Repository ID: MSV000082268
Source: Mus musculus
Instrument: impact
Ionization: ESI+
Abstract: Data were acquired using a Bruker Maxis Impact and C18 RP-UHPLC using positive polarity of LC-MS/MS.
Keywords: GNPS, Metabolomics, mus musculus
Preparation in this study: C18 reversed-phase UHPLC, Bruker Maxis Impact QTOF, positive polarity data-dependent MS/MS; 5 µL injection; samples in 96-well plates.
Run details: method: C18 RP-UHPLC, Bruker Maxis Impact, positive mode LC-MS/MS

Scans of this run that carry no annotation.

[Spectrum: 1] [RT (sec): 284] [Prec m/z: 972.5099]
    mass/charge  norm. int. [%]
===============================
        136.074           74.71
        217.132           76.95
        227.101           39.60
        235.142          100.00
        245.127           52.98
        263.138           59.91
        340.159           56.45
        360.189           27.81
        453.243           29.32
        475.219           64.65
        583.319           31.32
        638.344           29.44
        700.352           31.40
        700.855           30.98
        709.694           34.45
        710.028           37.45
        756.893           32.08
        887.960           27.42

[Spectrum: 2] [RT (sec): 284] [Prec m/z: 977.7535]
    mass/charge  norm. int. [%]
===============================
        136.075           67.38
        217.132           75.73
        235.142          100.00
        245.127           54.93
        263.137           57.03
        340.159           46.31
        360.189           22.33
        453.241           26.86
        475.219           37.48
        700.354           28.25
        700.854           22.60
        709.695           35.45
        710.028           45.53
        710.363           27.73
        756.895           24.66
        757.396           22.53
        910.717           31.40
        910.967           35.30

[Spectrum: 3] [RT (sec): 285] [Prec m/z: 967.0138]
    mass/charge  norm. int. [%]
===============================
        197.127           24.58
        199.106           23.24
        217.132           25.49
        227.101           68.80
        235.142           30.18
        245.127           24.48
        249.125           24.96
        296.195           27.08
        326.169           41.89
        342.179           29.69
        455.262           37.11
        475.219           80.08
        537.299           20.87
        583.320          100.00
        584.322           35.23
        638.345           43.21
        887.960           22.62
        888.463           22.78

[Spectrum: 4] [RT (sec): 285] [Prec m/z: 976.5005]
    mass/charge  norm. int. [%]
===============================
        136.074           67.43
        217.132           69.63
        227.101           22.41
        235.143          100.00
        245.126           44.04
        263.137           56.84
        340.159           44.75
        360.190           23.21
        453.242           22.47
        475.218           36.50
        700.354           28.37
        700.856           23.78
        709.695           30.76
        710.029           36.99
        710.361           25.29
        756.893           22.47
        910.716           23.96
        910.966           28.00

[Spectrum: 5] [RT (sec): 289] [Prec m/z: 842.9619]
    mass/charge  norm. int. [%]
===============================
        130.048           26.73
        147.075           63.38
        217.133           21.94
        226.116           16.92
        245.127           26.34
        260.158           27.29
        296.195           15.42
        337.222           17.43
        340.158           42.46
        342.180           40.33
        365.216           20.80
        427.268           20.04
        453.243           19.92
        455.263           32.52
        601.330          100.00
        602.333           35.03
        609.336           18.36
        638.347           25.98

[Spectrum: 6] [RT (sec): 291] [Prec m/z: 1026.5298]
    mass/charge  norm. int. [%]
===============================
        136.075           29.37
        173.127           49.07
        201.122          100.00
        202.123           15.38
        213.158           16.48
        217.133           13.07
        226.119           15.77
        227.100           22.06
        245.126           13.05
        300.190           93.02
        301.193           13.72
        312.226           13.42
        326.171           15.62
        340.159           27.83
        463.251           19.69
        475.216           32.96
        583.319           17.98
        638.347           14.31

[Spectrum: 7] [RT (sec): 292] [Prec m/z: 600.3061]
    mass/charge  norm. int. [%]
===============================
        110.071            8.97
        120.080          100.00
        121.082            9.27
        129.101           11.01
        166.086           20.65
        169.095            8.62
        199.107            9.05
        217.131           18.91
        219.147           30.81
        227.101           36.79
        245.128           15.49
        247.143           23.55
        298.170            7.28
        313.154            8.70
        316.162            7.22
        326.170           18.98
        471.222           14.37
        473.235            6.41

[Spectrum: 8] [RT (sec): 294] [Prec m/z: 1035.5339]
    mass/charge  norm. int. [%]
===============================
        120.080           21.39
        212.138           11.30
        295.138           11.60
        296.159           11.69
        323.169           45.61
        392.190           62.79
        393.192           12.33
        395.226           17.22
        410.200           37.43
        491.257           37.21
        509.267           11.71
        526.267           18.12
        543.309           15.14
        640.362          100.00
        641.365           33.96
        673.331           14.45
        809.372           13.09
        922.456           12.93

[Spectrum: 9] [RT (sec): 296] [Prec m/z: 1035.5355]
    mass/charge  norm. int. [%]
===============================
        120.080           18.42
        212.138           12.15
        226.117           10.66
        295.138           10.80
        296.159           10.86
        323.170           36.11
        392.190           57.28
        393.192           10.97
        395.225           18.81
        410.201           33.98
        491.258           34.03
        509.267           12.43
        526.266           17.31
        543.309           14.84
        640.362          100.00
        641.366           33.15
        673.332           12.89
        922.456           14.05

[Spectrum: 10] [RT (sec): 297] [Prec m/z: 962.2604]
    mass/charge  norm. int. [%]
===============================
        136.075           28.88
        199.106           35.11
        217.133           49.49
        226.117           46.58
        227.101          100.00
        235.143           46.53
        245.128           41.26
        263.136           45.41
        326.169           52.49
        337.222           38.06
        340.160           90.04
        360.189           32.57
        365.214           42.97
        453.246           44.36
        475.217           66.46
        583.320           70.80
        584.322           29.35
        609.333           32.32

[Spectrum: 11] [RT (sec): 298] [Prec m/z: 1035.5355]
    mass/charge  norm. int. [%]
===============================
        120.080           21.33
        212.138           10.46
        295.138           10.63
        296.158           10.17
        323.170           35.08
        392.190           58.01
        393.193           12.46
        395.226           17.83
        410.201           34.35
        491.258           29.08
        509.269           10.11
        526.267           16.81
        543.310           11.65
        640.362          100.00
        641.365           33.84
        673.329           14.36
        922.456           13.33
        942.814           10.85

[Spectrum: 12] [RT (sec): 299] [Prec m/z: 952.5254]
    mass/charge  norm. int. [%]
===============================
        199.107           25.27
        226.118           29.15
        227.102           84.81
        296.196           25.81
        326.170           54.39
        340.159           76.22
        342.179           36.04
        365.216           24.26
        453.242           31.32
        455.261           34.16
        457.262           78.22
        583.320          100.00
        584.321           37.62
        638.348           50.73
        809.416           27.51
        867.957           24.96
        908.482           24.55
        933.533           31.03

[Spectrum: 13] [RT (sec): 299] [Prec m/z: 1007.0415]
    mass/charge  norm. int. [%]
===============================
        201.122           27.59
        217.132           22.12
        226.117           22.23
        227.101           73.83
        296.195           24.79
        300.190           44.02
        326.169           59.62
        340.159           58.25
        342.178           24.10
        453.242           32.62
        455.262           36.94
        475.219           80.66
        583.319          100.00
        584.323           36.04
        638.346           43.26
        809.415           24.65
        908.480           30.59
        933.533           26.83

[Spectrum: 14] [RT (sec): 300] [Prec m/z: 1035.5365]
    mass/charge  norm. int. [%]
===============================
        120.080           18.54
        212.138           11.83
        295.139           12.36
        296.160           10.35
        323.170           35.67
        392.190           58.45
        393.192           13.01
        395.226           18.52
        410.201           33.69
        491.257           32.54
        509.269           11.60
        526.266           19.15
        543.310           15.05
        640.362          100.00
        641.365           36.87
        673.332           13.55
        922.458           14.16
        942.818           12.93

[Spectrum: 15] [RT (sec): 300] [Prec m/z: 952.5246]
    mass/charge  norm. int. [%]
===============================
        199.107           23.72
        226.117           31.81
        227.102           74.85
        245.126           24.01
        296.196           23.95
        326.169           47.00
        340.158           65.72
        342.180           31.37
        365.218           29.57
        453.241           30.86
        455.262           34.50
        457.262           73.93
        583.319          100.00
        584.323           34.91
        609.336           27.71
        638.346           42.92
        834.466           23.69
        933.535           32.40

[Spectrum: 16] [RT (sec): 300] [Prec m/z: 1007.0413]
    mass/charge  norm. int. [%]
===============================
        217.132           23.56
        226.118           24.39
        227.102           79.35
        296.194           23.05
        300.190           39.70
        326.169           61.67
        340.160           69.34
        342.181           23.34
        453.241           35.16
        455.262           34.81
        475.219           76.17
        476.223           23.29
        583.319          100.00
        584.324           37.70
        638.346           41.55
        640.360           22.31
        908.479           32.81
        933.530           23.80

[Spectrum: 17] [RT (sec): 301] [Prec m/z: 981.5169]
    mass/charge  norm. int. [%]
===============================
        120.080           45.68
        226.117           35.35
        227.100           22.97
        296.158           19.90
        323.170           43.43
        326.168           19.27
        340.158           19.93
        392.191           52.88
        393.195           20.64
        410.199           25.61
        491.257           36.72
        526.265           20.42
        565.306           20.56
        583.318           38.16
        593.298           21.17
        640.361          100.00
        641.363           38.06
        706.380           26.42

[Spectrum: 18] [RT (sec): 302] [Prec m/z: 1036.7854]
    mass/charge  norm. int. [%]
===============================
        120.080           17.80
        212.138           10.46
        295.137           11.30
        323.170           36.72
        392.191           51.81
        393.192           11.83
        395.226           15.10
        410.201           33.84
        491.258           30.69
        526.266           15.86
        543.310           15.49
        640.361          100.00
        641.364           31.79
        673.331           13.98
        809.370           10.69
        922.459           12.62
        942.817           12.43
        943.154           12.24

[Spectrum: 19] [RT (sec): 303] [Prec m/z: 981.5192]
    mass/charge  norm. int. [%]
===============================
        120.079           42.33
        226.116           20.59
        231.169           15.92
        295.138           18.07
        296.156           17.16
        323.169           39.53
        343.161           15.77
        392.190           77.64
        395.225           19.80
        410.199           36.40
        491.255           37.01
        526.269           27.73
        543.309           17.35
        583.323           17.31
        593.301           25.88
        640.362          100.00
        641.359           30.30
        706.378           34.20

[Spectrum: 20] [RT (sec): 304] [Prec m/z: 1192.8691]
    mass/charge  norm. int. [%]
===============================
        105.065           13.92
        216.096           60.01
        285.118           22.44
        303.128           31.88
        323.169           15.88
        392.189           13.77
        395.225            9.41
        398.200           18.87
        410.201           19.35
        416.214            9.04
        491.258           16.52
        499.249            9.20
        509.269            9.66
        517.257           10.79
        543.309           13.40
        640.361          100.00
        641.364           41.46
        787.427           10.17

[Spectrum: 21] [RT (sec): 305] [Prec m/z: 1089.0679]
    mass/charge  norm. int. [%]
===============================
        120.079           22.46
        187.143           22.50
        215.137           12.60
        216.097           13.53
        226.116           13.70
        296.158           17.31
        323.169           43.95
        392.190           56.79
        395.225           22.47
        410.201           41.41
        491.259           36.96
        509.267           15.86
        526.269           22.39
        527.277           31.37
        543.308           14.16
        640.362          100.00
        641.364           32.52
        673.328           17.04

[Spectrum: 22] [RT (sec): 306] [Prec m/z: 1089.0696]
    mass/charge  norm. int. [%]
===============================
        120.080           25.22
        187.144           24.04
        212.139           15.32
        295.139           15.77
        323.169           49.49
        392.190           60.64
        393.192           14.93
        395.226           20.73
        410.200           51.56
        491.258           42.70
        492.262           14.58
        509.269           16.28
        526.266           22.31
        527.277           23.79
        543.311           16.54
        640.362          100.00
        641.366           34.86
        673.332           18.85

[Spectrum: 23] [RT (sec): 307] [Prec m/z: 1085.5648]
    mass/charge  norm. int. [%]
===============================
        120.080           22.22
        187.143           24.80
        212.139           13.07
        296.158           17.08
        323.169           47.56
        392.190           75.98
        393.193           16.86
        395.225           20.53
        410.200           46.51
        491.259           48.24
        509.268           19.37
        526.266           24.99
        527.275           13.39
        543.310           16.91
        640.361          100.00
        641.365           36.43
        673.331           18.57
        840.476           17.42

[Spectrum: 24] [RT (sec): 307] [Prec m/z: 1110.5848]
    mass/charge  norm. int. [%]
===============================
        120.079           15.45
        169.132           10.00
        183.148           10.04
        197.130           10.39
        211.142           18.98
        226.116           10.55
        323.170           28.71
        324.225           10.63
        326.168            9.65
        392.189           19.96
        410.199           28.78
        491.256           25.17
        509.264           12.71
        527.273           10.67
        543.310            9.88
        640.362          100.00
        641.368           39.50
       1110.583           17.18

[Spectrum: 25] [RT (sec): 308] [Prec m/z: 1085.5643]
    mass/charge  norm. int. [%]
===============================
        120.080           22.03
        187.143           22.83
        295.138           16.66
        323.170           55.91
        392.191           85.21
        393.194           19.46
        395.224           23.57
        410.200           57.47
        481.272           15.25
        491.258           58.25
        509.267           20.97
        526.268           25.49
        543.310           15.55
        622.349           14.27
        640.362          100.00
        641.365           31.47
        673.334           23.77
        840.478           22.71

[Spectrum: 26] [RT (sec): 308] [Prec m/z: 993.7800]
    mass/charge  norm. int. [%]
===============================
        120.079           27.51
        199.106           28.66
        226.117           41.75
        227.102           59.23
        245.128           32.13
        297.125           55.03
        326.169           82.28
        340.160          100.00
        365.212           31.05
        453.242           35.99
        455.262           27.56
        583.320           96.44
        584.321           34.20
        622.289           47.09
        638.347           48.75
        871.467           28.61
        908.489           32.81
        933.534           34.06

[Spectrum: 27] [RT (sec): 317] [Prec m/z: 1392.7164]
    mass/charge  norm. int. [%]
===============================
        169.133           16.17
        197.127           18.44
        323.168            7.41
        326.169           51.61
        327.172            8.82
        392.190            5.65
        410.199            8.45
        491.260            6.08
        509.271            7.79
        543.308           11.88
        570.291            5.43
        640.361          100.00
        641.365           32.40
        642.369            7.57
        787.431            7.88
        800.373            6.68
       1176.590            5.74
       1392.709           29.22

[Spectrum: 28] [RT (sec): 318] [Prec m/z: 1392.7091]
    mass/charge  norm. int. [%]
===============================
        169.132           15.87
        197.128           19.68
        323.170            6.18
        326.169           43.46
        327.173            8.26
        392.189            5.20
        410.199            7.09
        491.256            7.67
        509.268            9.41
        526.264            6.44
        543.310            9.19
        570.290            5.85
        640.363          100.00
        641.364           34.84
        642.367            6.05
        787.433            6.06
       1176.583            6.89
       1392.711           25.56

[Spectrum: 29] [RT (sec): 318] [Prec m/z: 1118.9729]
    mass/charge  norm. int. [%]
===============================
        120.080           31.32
        169.132           47.68
        197.127           50.05
        212.139           17.29
        226.118           16.16
        323.169           47.56
        326.169           96.88
        327.172           24.79
        392.190           58.54
        393.194           21.42
        395.224           24.73
        410.200           32.37
        491.256           28.08
        526.266           19.82
        640.363          100.00
        641.366           52.93
        667.840           21.56
        668.340           20.46

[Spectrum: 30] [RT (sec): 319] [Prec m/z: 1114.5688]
    mass/charge  norm. int. [%]
===============================
        120.080           17.48
        169.132           24.00
        187.106           11.90
        197.127           32.37
        296.159           11.64
        323.169           36.60
        326.170           59.08
        392.190           59.52
        393.193           14.16
        395.225           17.86
        410.200           35.40
        491.257           30.91
        509.271           11.28
        526.266           15.32
        543.309           15.14
        640.362          100.00
        641.364           31.67
        673.333           14.95

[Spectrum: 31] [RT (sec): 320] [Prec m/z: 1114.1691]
    mass/charge  norm. int. [%]
===============================
        120.080           17.44
        169.133           21.36
        187.106           11.93
        197.127           26.90
        295.138           13.82
        323.171           34.23
        326.169           48.46
        392.190           53.22
        393.192           13.54
        395.227           15.65
        410.201           35.45
        491.257           32.67
        509.267           12.27
        526.267           14.83
        543.309           11.55
        640.361          100.00
        641.366           33.06
        673.333           15.09

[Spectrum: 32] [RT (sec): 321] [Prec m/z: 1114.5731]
    mass/charge  norm. int. [%]
===============================
        120.079           21.57
        159.112           12.90
        169.132           24.04
        197.127           26.39
        231.169           11.98
        323.171           41.24
        326.170           55.27
        392.191           55.27
        393.191           16.97
        395.226           16.44
        410.201           34.40
        491.257           32.62
        509.267           11.47
        526.265           14.70
        543.308           13.33
        640.362          100.00
        641.364           29.49
        673.335           11.28

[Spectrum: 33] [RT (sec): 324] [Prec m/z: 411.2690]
    mass/charge  norm. int. [%]
===============================
        337.201            5.12
        339.222            4.80
        409.252           10.21
        411.272          100.00

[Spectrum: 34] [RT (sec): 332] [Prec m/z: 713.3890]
    mass/charge  norm. int. [%]
===============================
         86.097           14.79
        120.079          100.00
        132.101           10.10
        217.130           15.76
        219.149           24.04
        220.152            7.40
        227.102           25.20
        233.163            9.59
        245.127           13.57
        245.184           18.01
        247.142           25.00
        261.159            7.29
        326.168           24.65
        327.175            9.19
        445.241            7.40
        471.219            9.44
        473.236           12.04
        570.289            9.64

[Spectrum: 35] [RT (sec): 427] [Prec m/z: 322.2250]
    mass/charge  norm. int. [%]
===============================
         84.017            7.84
         93.021           13.13
        100.989            5.29
        103.023            7.32
        112.028           22.67
        121.034           11.36
        131.001           59.33
        149.012           44.09
        167.022           12.15
        223.048           28.81
        267.163            6.86
        285.173           24.82
        286.176            8.56
        303.183          100.00
        304.189           16.59

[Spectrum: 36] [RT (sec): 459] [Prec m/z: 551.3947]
    mass/charge  norm. int. [%]
===============================
         95.086            3.68
        123.115            4.19
        131.000           12.07
        149.011           16.55
        167.022           10.57
        197.119           32.01
        206.124           23.82
        243.143           15.03
        263.237            9.64
        319.194           13.00
        337.204           68.26
        337.273            6.80
        338.208           13.51
        355.215           11.48
        374.256          100.00
        374.758           52.98
        375.259           16.92
        393.230            5.87

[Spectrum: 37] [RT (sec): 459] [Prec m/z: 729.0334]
    mass/charge  norm. int. [%]
===============================
        197.119            5.84
        206.124            5.89
        243.142            5.19
        337.203            7.70
        374.257           72.12
        374.758           33.72
        375.260           10.91
        375.760            2.30
        377.265          100.00
        378.269           17.88

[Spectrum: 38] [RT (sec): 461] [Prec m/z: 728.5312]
    mass/charge  norm. int. [%]
===============================
        197.113            2.43
        243.143            2.67
        317.182            2.79
        319.197            2.55
        335.186            5.34
        337.201            6.81
        355.214            3.43
        374.260            9.74
        374.303           10.76
        374.764            5.07
        375.149            2.84
        375.305            3.05
        377.266          100.00
        378.269           11.76

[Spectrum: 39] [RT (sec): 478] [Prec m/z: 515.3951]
    mass/charge  norm. int. [%]
===============================
        112.027           20.56
        149.011           13.71
        167.020            9.03
        223.048           30.10
        231.142           47.44
        240.146            9.17
        295.192           11.07
        313.204           19.12
        313.273            8.83
        331.214           58.54
        332.220            7.42
        350.258          100.00
        350.758           56.69
        351.260           10.83
        359.263            6.09
        387.240           27.59
        388.245            7.42
        405.251           11.44

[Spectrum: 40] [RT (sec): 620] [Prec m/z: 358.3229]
    mass/charge  norm. int. [%]
===============================
        133.975            6.20
        161.102            6.82
        163.114            6.45
        203.144           17.03
        205.160           11.08
        219.175          100.00
        220.179           16.85
        273.223           15.41
        343.302            8.83
        358.324            5.14

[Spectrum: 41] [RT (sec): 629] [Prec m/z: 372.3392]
    mass/charge  norm. int. [%]
===============================
        177.126            4.75
        217.158           20.61
        233.190          100.00
        234.192           12.81
